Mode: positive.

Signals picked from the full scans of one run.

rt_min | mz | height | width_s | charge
0.11 | 272.933 | 5.5e3 | 7 | -
0.12 | 279.092 | 6.4e3 | 4 | -
0.12 | 145.002 | 3.9e3 | 5 | -
0.15 | 274.968 | 3.3e3 | 2 | -
0.16 | 279.907 | 3.7e3 | 3 | -
0.18 | 255.942 | 9.5e3 | 12 | -
0.18 | 216.086 | 3.4e3 | 5 | -
0.20 | 144.998 | 3.6e3 | 3 | -
0.20 | 230.889 | 3.2e3 | 1 | -
0.21 | 231.907 | 5.6e3 | 6 | -
0.21 | 202.013 | 4.2e3 | 11 | -
0.21 | 255.010 | 4.0e3 | 5 | -
0.22 | 279.092 | 6.4e3 | 5 | 1
0.22 | 279.910 | 3.8e3 | 8 | -
0.24 | 272.936 | 5.0e3 | 3 | -
0.25 | 241.979 | 3.6e3 | 2 | -
0.26 | 137.969 | 3.4e3 | 14 | -
0.26 | 255.945 | 9.1e3 | 2 | -
0.26 | 255.010 | 3.7e3 | 2 | -
0.27 | 220.023 | 6.6e3 | 3 | -
0.29 | 146.164 | 1.5e4 | 2 | -
0.30 | 112.110 | 1.0e4 | 2 | -
0.30 | 129.137 | 9.7e3 | 2 | -
0.30 | 186.034 | 5.6e3 | 2 | -
0.30 | 257.975 | 2.0e4 | 2 | -
0.30 | 146.028 | 2.0e4 | 2 | -
0.30 | 239.966 | 1.7e4 | 2 | -
0.30 | 262.007 | 1.7e4 | 2 | -
0.30 | 198.939 | 1.7e4 | 2 | 1
0.30 | 255.938 | 1.5e4 | 1 | -
0.30 | 126.996 | 1.1e4 | 1 | -
0.30 | 168.564 | 9.0e3 | 2 | -
0.30 | 168.024 | 8.5e3 | 2 | -
0.30 | 303.034 | 7.6e3 | 1 | -
0.30 | 202.630 | 7.6e3 | 2 | -
0.30 | 216.950 | 6.6e3 | 2 | -
0.30 | 239.032 | 5.5e3 | 2 | -
0.30 | 308.220 | 4.4e3 | 2 | -
0.30 | 177.569 | 3.8e3 | 2 | -
0.30 | 206.618 | 3.6e3 | 2 | -
0.31 | 182.961 | 1.4e4 | 1 | -
0.31 | 199.610 | 1.2e4 | 2 | 3
0.31 | 300.076 | 9.6e3 | 1 | -
0.31 | 73.530 | 6.8e3 | 2 | -
0.31 | 159.561 | 6.4e3 | 2 | -
0.31 | 195.994 | 5.9e3 | 1 | -
0.31 | 83.012 | 5.7e3 | 1 | -
0.31 | 153.031 | 5.6e3 | 2 | -
0.31 | 282.064 | 4.5e3 | 2 | -
0.31 | 182.090 | 4.5e3 | 2 | -
0.31 | 82.536 | 3.7e3 | 1 | -
0.31 | 204.133 | 1.6e4 | 1 | -
0.31 | 252.165 | 5.3e3 | 1 | -
0.31 | 258.143 | 3.7e3 | 1 | -
0.32 | 299.038 | 1.7e4 | 1 | -
0.32 | 231.064 | 1.6e4 | 2 | -
0.33 | 521.069 | 2.3e4 | 1 | -
0.33 | 560.211 | 1.8e4 | 1 | -
0.33 | 389.016 | 1.5e4 | 1 | -
0.33 | 553.189 | 1.1e4 | 1 | -
0.33 | 170.093 | 3.5e3 | 2 | -
0.33 | 190.159 | 3.2e3 | 2 | -
0.33 | 122.922 | 2.1e4 | 1 | -
0.33 | 587.210 | 2.1e4 | 1 | -
0.34 | 196.048 | 2.2e4 | 1 | -
0.34 | 179.088 | 2.2e4 | 2 | -
0.34 | 233.984 | 1.9e4 | 1 | -
0.34 | 180.072 | 9.4e3 | 2 | -
0.34 | 212.850 | 2.1e4 | 1 | -
0.34 | 291.975 | 1.3e4 | 2 | -
0.34 | 180.903 | 1.2e4 | 1 | -
0.35 | 157.107 | 2.1e4 | 2 | -
0.35 | 263.012 | 1.2e4 | 2 | -
0.35 | 201.933 | 1.1e4 | 2 | -
0.35 | 276.001 | 1.1e4 | 2 | -
0.35 | 232.141 | 5.3e3 | 2 | -
0.35 | 358.186 | 2.0e4 | 1 | -
0.35 | 137.068 | 1.6e4 | 2 | -
0.35 | 221.017 | 1.5e4 | 2 | -
0.35 | 433.225 | 1.4e4 | 1 | -
0.35 | 279.154 | 1.2e4 | 3 | -
0.35 | 307.161 | 1.1e4 | 2 | -
0.35 | 169.984 | 1.0e4 | 2 | -
0.35 | 93.043 | 9.6e3 | 2 | -
0.35 | 194.138 | 9.5e3 | 2 | -
0.35 | 185.958 | 7.8e3 | 2 | -
0.35 | 112.085 | 7.7e3 | 2 | -
0.35 | 305.915 | 6.9e3 | 2 | -
0.35 | 170.089 | 5.8e3 | 1 | -
0.35 | 400.049 | 5.4e3 | 2 | -
0.35 | 425.878 | 5.3e3 | 1 | -
0.35 | 441.851 | 5.2e3 | 1 | -
0.35 | 152.030 | 4.9e3 | 2 | -
0.35 | 83.058 | 4.2e3 | 3 | -
0.35 | 303.178 | 3.9e3 | 1 | -
0.35 | 124.085 | 3.7e3 | 2 | -
0.36 | 198.084 | 2.1e4 | 2 | -
0.36 | 104.345 | 1.3e4 | 1 | -
0.36 | 124.997 | 1.0e4 | 2 | -
0.36 | 515.216 | 9.6e3 | 1 | -
0.36 | 320.975 | 9.4e3 | 3 | -
0.36 | 290.145 | 9.0e3 | 2 | -
0.36 | 441.178 | 8.9e3 | 1 | -
0.36 | 240.099 | 7.9e3 | 2 | -
0.36 | 348.931 | 7.8e3 | 1 | -
0.36 | 427.089 | 7.4e3 | 2 | -
0.36 | 467.970 | 5.9e3 | 1 | -
0.36 | 305.004 | 5.3e3 | 3 | -
0.36 | 336.951 | 5.1e3 | 3 | -
0.36 | 195.002 | 5.0e3 | 2 | -
0.36 | 495.932 | 4.6e3 | 1 | -
0.36 | 483.948 | 4.4e3 | 1 | -
0.36 | 263.158 | 3.9e3 | 2 | -
0.36 | 329.089 | 3.9e3 | 2 | -
0.36 | 95.057 | 3.6e3 | 2 | -
0.36 | 261.147 | 2.2e4 | 2 | -
0.36 | 113.068 | 1.6e4 | 2 | -
0.36 | 149.026 | 1.3e4 | 2 | -
0.36 | 238.042 | 1.0e4 | 2 | -
0.36 | 115.084 | 8.3e3 | 2 | -
0.36 | 250.090 | 7.9e3 | 2 | -
0.36 | 405.209 | 6.9e3 | 3 | -
0.36 | 270.064 | 6.7e3 | 2 | -
0.36 | 391.191 | 6.0e3 | 2 | -
0.36 | 336.946 | 4.9e3 | 3 | -
0.36 | 342.138 | 4.6e3 | 1 | -
0.36 | 202.068 | 4.4e3 | 2 | -
0.36 | 304.997 | 4.3e3 | 3 | -
0.36 | 315.151 | 3.9e3 | 2 | -
0.36 | 357.250 | 3.7e3 | 3 | -
0.37 | 234.097 | 1.6e4 | 2 | -
0.37 | 102.052 | 1.3e4 | 1 | -
0.37 | 298.993 | 1.3e4 | 2 | -
0.37 | 219.047 | 1.2e4 | 2 | -
0.37 | 166.051 | 1.1e4 | 2 | -
0.37 | 314.111 | 9.5e3 | 1 | -
0.37 | 216.086 | 7.9e3 | 3 | -
0.37 | 381.960 | 7.7e3 | 2 | -
0.37 | 233.062 | 7.6e3 | 2 | -
0.37 | 394.030 | 7.2e3 | 2 | -
0.37 | 405.202 | 6.4e3 | 3 | -
0.37 | 389.069 | 4.4e3 | 3 | -
0.37 | 492.015 | 3.7e3 | 2 | -
0.37 | 409.002 | 3.4e3 | 1 | -
0.37 | 305.183 | 3.3e3 | 2 | -
0.37 | 114.064 | 2.2e4 | 2 | -
0.37 | 129.065 | 1.9e4 | 2 | -
0.37 | 415.231 | 8.4e3 | 2 | -
0.37 | 345.106 | 7.3e3 | 1 | -
0.37 | 414.973 | 3.5e3 | 7 | -
0.37 | 312.026 | 3.2e3 | 2 | -
0.38 | 370.055 | 1.6e4 | 1 | -
0.38 | 584.159 | 1.1e4 | 2 | -
0.38 | 568.185 | 9.4e3 | 3 | -
0.38 | 297.141 | 7.8e3 | 1 | -
0.38 | 386.026 | 6.7e3 | 2 | -
0.38 | 354.077 | 6.7e3 | 2 | -
0.38 | 543.132 | 5.1e3 | 2 | 1
0.38 | 468.023 | 3.4e3 | 2 | -
0.38 | 505.986 | 3.2e3 | 1 | -
0.38 | 263.088 | 1.6e4 | 2 | -
0.38 | 422.107 | 1.4e4 | 2 | -
0.38 | 138.053 | 1.4e4 | 3 | -
0.38 | 251.993 | 9.6e3 | 2 | -
0.38 | 70.063 | 8.4e3 | 2 | -
0.38 | 527.163 | 4.9e3 | 2 | -
0.38 | 371.954 | 3.9e3 | 1 | -
0.38 | 466.131 | 3.2e3 | 2 | 1
0.39 | 228.978 | 1.3e4 | 3 | -
0.39 | 284.126 | 1.0e4 | 3 | -
0.39 | 568.190 | 9.0e3 | 3 | -
0.39 | 403.243 | 8.4e3 | 2 | -
0.39 | 365.204 | 7.8e3 | 2 | -
0.39 | 139.085 | 7.7e3 | 1 | -
0.39 | 169.095 | 7.6e3 | 2 | -
0.39 | 369.252 | 6.5e3 | 2 | -
0.39 | 546.300 | 4.9e3 | 1 | -
0.39 | 387.198 | 4.6e3 | 1 | -
0.39 | 461.272 | 4.5e3 | 3 | -
0.39 | 388.229 | 4.5e3 | 2 | -
0.39 | 517.263 | 4.0e3 | 1 | -
0.39 | 200.022 | 3.9e3 | 2 | -
0.39 | 364.130 | 3.7e3 | 3 | -
0.39 | 326.958 | 3.3e3 | 2 | -
0.39 | 358.211 | 3.2e3 | 1 | -
0.40 | 286.148 | 2.3e4 | 2 | -
0.40 | 173.092 | 2.2e4 | 2 | -
0.40 | 183.112 | 1.9e4 | 1 | -
0.40 | 277.103 | 1.7e4 | 2 | -
0.40 | 359.156 | 1.7e4 | 1 | -
0.40 | 341.048 | 1.7e4 | 2 | -
0.40 | 238.162 | 1.5e4 | 1 | -
0.40 | 304.165 | 1.5e4 | 2 | -
0.40 | 190.106 | 1.3e4 | 2 | -
0.40 | 186.074 | 1.3e4 | 3 | -
0.40 | 326.180 | 1.3e4 | 1 | -
0.40 | 140.068 | 1.2e4 | 2 | -
0.40 | 255.144 | 1.2e4 | 2 | -
0.40 | 370.171 | 1.2e4 | 1 | -
0.40 | 154.085 | 1.0e4 | 2 | -
